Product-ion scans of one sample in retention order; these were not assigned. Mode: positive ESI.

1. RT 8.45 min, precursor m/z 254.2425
214.2678	100
186.0887	88
213.8893	66
175.1525	63
226.0046	43
221.2318	20

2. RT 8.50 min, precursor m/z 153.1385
153.1408	100
152.0799	25
153.0797	19
153.4043	10
153.5917	8

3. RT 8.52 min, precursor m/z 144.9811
144.9809	100
131.9648	91
121.9653	64
132.9688	12
132.0005	6
103.9528	5

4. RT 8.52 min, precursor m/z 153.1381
153.1376	100
125.7927	5

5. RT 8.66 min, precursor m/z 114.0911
114.0937	100
113.9634	20
113.0496	13
113.0709	13

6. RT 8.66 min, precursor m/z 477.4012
98.9852	100
475.4032	40
137.0103	33
324.8337	30
300.9523	24
99.0063	24
392.2946	21
351.7734	20
225.1300	20
351.2797	18
199.9028	17
98.9676	15
309.1467	12
440.9288	12

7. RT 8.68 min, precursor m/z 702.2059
355.0684	100
371.1026	78
445.1142	78
223.0638	49
266.9998	46
356.0686	34
372.1040	33
429.0897	32
446.1293	23
341.0090	20
373.1018	18
447.1219	18
299.0576	16
430.0907	15

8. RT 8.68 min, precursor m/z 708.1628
708.1709	100
431.0838	13
518.2126	9
223.0646	8
225.0599	8
226.0595	8
372.0973	8
374.1010	8
249.9845	7
372.1353	7
228.1212	7
301.0847	7
149.0580	7
355.0918	7

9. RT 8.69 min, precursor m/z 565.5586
282.2769	100
310.3096	100
281.2977	31
299.3037	18
507.4207	15
426.9876	15
416.0242	13
300.3079	12
347.8975	12
323.0133	11
327.3307	11
209.1152	10
563.6234	10
423.1865	9

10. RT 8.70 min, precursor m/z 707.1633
707.1684	100
372.0989	16
343.0246	11
285.0189	9
373.0919	9
207.0260	7
267.0025	6
348.0319	6
357.0663	6
356.0728	6
301.0550	6
672.5333	6
447.1407	6
228.1227	6

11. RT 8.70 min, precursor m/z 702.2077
371.1005	100
341.0179	93
355.0703	79
445.1194	77
447.1232	41
224.0616	41
356.0731	37
285.0163	36
207.0251	32
287.0112	32
359.0300	31
357.0714	27
265.0208	26
173.1514	25

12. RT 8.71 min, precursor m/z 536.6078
536.6136	100
282.2858	9
281.2956	8
98.9844	7
310.3135	6
236.1314	6
218.8677	5
277.0384	5
284.2944	5
453.8193	5
228.1312	5
299.3148	5
275.8033	5
452.7396	5

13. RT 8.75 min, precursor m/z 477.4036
98.9838	100
351.2658	22
80.9496	19
225.1265	15
311.8139	15
392.3049	15
233.9142	14
184.8968	14
278.8048	12
308.8257	11
306.8036	10
475.3948	10
432.0328	10
457.3746	9

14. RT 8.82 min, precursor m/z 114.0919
114.0927	100
113.0715	20
114.0764	18

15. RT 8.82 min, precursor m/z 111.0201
97.0000	100

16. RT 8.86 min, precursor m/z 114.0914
114.0919	100
114.0350	12

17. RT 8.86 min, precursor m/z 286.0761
228.1219	100
229.1193	19
240.2272	16
284.2926	16
244.8877	12
199.1001	11
158.9857	9
141.9633	4
173.0193	3

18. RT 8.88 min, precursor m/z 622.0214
622.0278	100
228.1179	11
541.0107	11
496.0072	9
540.0183	9
340.3130	9
228.0938	9
324.9853	8
455.2280	8
184.9819	8
267.9596	7
285.0045	7
296.9378	7
475.9910	6

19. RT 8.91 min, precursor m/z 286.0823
228.1237	100
126.9706	30
268.1895	27
229.1132	25
89.0118	24
284.3419	23
192.8726	21
243.8824	20
80.9471	20
261.8949	19
242.1038	18
233.9016	17
239.0512	16
202.8737	11

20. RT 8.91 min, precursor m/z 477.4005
98.9846	100
309.1039	64
475.4123	40
421.2329	34
365.1671	30
462.2628	23
477.4071	23
191.9971	22
463.3515	22
457.0535	21
118.9980	21
420.1572	20
433.0192	20
366.1773	18

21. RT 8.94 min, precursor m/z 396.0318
228.1200	100
329.9482	16
95.0852	15
394.0677	13
196.1402	12
352.8918	12
338.1125	12
355.1535	11
292.9407	10
229.2354	8
371.9186	7
229.1205	7
229.0945	6
243.0428	4

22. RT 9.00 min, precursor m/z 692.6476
692.6506	100
454.4279	30
280.2643	21
228.1260	17
263.2351	16
482.7783	16
267.2487	14
283.2708	14
462.9915	14
675.6524	14
308.2930	13
314.1444	13
522.9626	12
604.8467	12

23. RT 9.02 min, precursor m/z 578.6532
578.6598	100
228.1284	7
101.0713	7
324.2829	5
407.9925	4
98.9829	4
295.2711	3
535.0129	3
233.9104	3
576.4943	3
318.1353	3
298.3446	3
537.5387	3
329.3156	3

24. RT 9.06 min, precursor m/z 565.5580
282.2798	100
565.5643	69
310.3092	56
228.1225	36
299.3067	31
298.3477	29
327.3320	29
229.1243	28
281.2946	20
225.0464	20
521.7664	16
281.2563	15
283.2806	15
452.1406	15

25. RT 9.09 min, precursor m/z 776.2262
371.1033	100
355.0716	95
223.0650	83
356.0738	61
266.9973	58
341.0154	48
299.0611	45
297.0928	44
445.1234	42
429.0907	36
281.0497	34
372.1037	33
446.1185	31
357.0701	29

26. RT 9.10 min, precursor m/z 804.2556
804.2626	100
233.1744	67
173.1547	66
175.1336	42
228.1189	35
231.1982	32
264.2664	22
389.1192	22
320.8154	20
411.2773	20
176.1357	20
469.3799	20
447.1205	19
661.4397	19

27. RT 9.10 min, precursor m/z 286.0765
228.1227	100
215.8901	26
284.3233	24
270.0428	21
263.8994	16
229.1231	12
200.8466	10
230.1025	10
252.0307	10
284.1683	9
284.2835	8
278.0824	4

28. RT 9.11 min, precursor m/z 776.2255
371.1024	100
445.1227	56
355.0709	48
356.0720	37
429.0865	30
372.1037	29
503.1071	28
281.0517	26
297.0889	23
341.0194	23
430.0919	22
299.0636	20
504.1093	19
266.9984	18

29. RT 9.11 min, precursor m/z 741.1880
299.0595	100
281.0493	88
503.1019	85
429.0861	76
239.0961	72
341.0139	50
355.0802	49
327.9744	48
221.0823	45
415.0356	42
430.0844	33
505.1013	32
504.1175	32
506.1063	29

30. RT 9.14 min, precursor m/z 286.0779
228.1193	100
80.9510	49
243.9028	46
284.1109	25
215.8833	25
280.9020	24
240.2291	24
82.9455	22
229.1149	22
244.8832	21
263.8854	20
230.8869	18
261.8870	17
284.3027	16

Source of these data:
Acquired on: maXis
Study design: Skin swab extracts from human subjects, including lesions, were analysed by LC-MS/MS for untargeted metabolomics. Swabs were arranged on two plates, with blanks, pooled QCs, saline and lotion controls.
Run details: run type: blank
Study: skin swabs
